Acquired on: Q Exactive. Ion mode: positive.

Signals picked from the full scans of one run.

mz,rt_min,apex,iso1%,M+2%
516.173,3.66,6.7e4,-,-
214.071,3.66,6.2e4,-,-
164.067,3.66,5.9e4,-,-
116.071,3.66,4.4e4,-,-
337.128,3.68,2.3e5,-,-
336.109,3.68,1.7e5,-,-
488.178,3.68,1.4e5,-,-
343.063,3.68,1.0e5,-,-
180.071,3.68,6.1e4,-,-
458.094,3.71,3.1e5,-,-
180.022,3.71,2.0e5,-,-
442.099,3.71,8.7e4,-,-
415.211,3.71,6.5e4,-,-
180.095,3.73,4.4e5,-,-
126.055,3.73,1.1e5,-,-
730.572,3.73,6.0e4,-,-
84.508,3.76,1.1e5,-,-
74.060,3.76,9.0e4,-,-
99.055,3.76,6.4e4,-,-
180.061,3.76,4.8e4,-,-
139.087,3.78,8.7e4,-,-
283.064,3.78,5.4e4,-,-
339.108,3.78,5.0e4,-,-
152.057,3.81,3.2e5,-,-
218.066,3.81,1.3e5,-,-
672.176,3.81,8.7e4,-,-
365.123,3.81,6.1e4,-,-
228.232,3.81,4.9e4,-,-
356.135,3.83,2.4e5,-,-
366.119,3.83,2.2e5,-,-
284.060,3.83,2.0e5,-,-
632.183,3.83,1.9e5,-,-
477.045,3.83,1.2e5,-,-
88.039,3.83,9.5e4,-,-
461.359,3.83,9.4e4,-,-
799.638,3.83,8.4e4,-,-
384.130,3.83,8.2e4,-,-
686.192,3.83,7.9e4,-,-
355.139,3.83,5.6e4,-,-
520.188,3.83,5.5e4,-,-
